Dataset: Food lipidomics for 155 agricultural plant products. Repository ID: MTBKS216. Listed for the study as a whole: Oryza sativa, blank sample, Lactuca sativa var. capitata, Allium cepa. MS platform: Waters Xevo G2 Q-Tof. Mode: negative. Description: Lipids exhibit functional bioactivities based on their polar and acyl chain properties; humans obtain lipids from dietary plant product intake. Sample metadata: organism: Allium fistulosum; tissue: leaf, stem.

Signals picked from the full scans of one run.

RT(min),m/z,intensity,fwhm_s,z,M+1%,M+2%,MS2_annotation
5.43,811.620,3.5e3,6,1,58,15,
5.44,573.446,1.5e3,5,-,-,-,
5.44,515.446,1.3e3,4,1,25,-,
5.45,596.541,3.1e3,5,1,34,-,
5.45,642.547,1.4e3,3,1,46,-,
5.47,570.524,5.2e4,5,1,43,9,
5.47,616.530,2.0e4,5,1,48,12,C39H70NO4-
5.47,606.502,4.2e3,5,1,44,45,
5.47,1000.731,2.5e3,6,1,63,20,
5.47,633.521,1.4e3,5,-,-,-,
5.47,609.510,9.2e2,6,-,-,-,
5.49,892.662,9.6e2,6,-,-,-,
5.50,788.650,3.5e3,6,1,67,15,
5.54,937.530,2.3e4,5,1,82,46,
5.54,798.597,4.8e3,9,1,52,-,
5.54,954.522,1.9e3,8,1,58,-,
5.54,557.460,1.2e3,7,-,-,-,
5.55,927.497,1.8e3,5,1,53,45,
5.55,1051.512,1.8e3,4,1,84,56,
5.55,976.549,1.2e3,5,-,-,-,
5.55,989.501,1.1e3,4,1,70,53,
5.55,197.808,8.2e2,7,-,-,-,
5.56,531.443,2.6e3,5,-,-,-,
5.56,557.453,9.9e2,7,-,-,-,
5.59,109.040,1.0e3,8,-,-,-,
5.59,675.587,9.4e2,5,-,-,-,
5.61,676.589,9.3e2,5,-,-,-,
5.61,684.613,5.8e3,4,1,47,13,
5.61,674.584,2.0e3,4,-,-,-,
5.61,100.933,1.7e3,25,-,-,-,
5.61,788.645,9.4e2,1,-,-,-,
5.61,556.472,9.3e2,4,-,-,-,
5.61,701.602,2.0e3,5,1,55,-,
5.62,638.600,1.1e3,5,-,-,-,
5.63,873.616,8.5e2,2,-,-,-,
5.63,158.975,1.5e3,7,-,-,-,
5.64,871.622,2.0e3,4,-,-,-,
5.64,637.581,1.6e3,3,-,-,-,
5.64,855.633,1.5e3,4,-,-,-,
5.64,856.622,1.1e3,4,-,-,-,
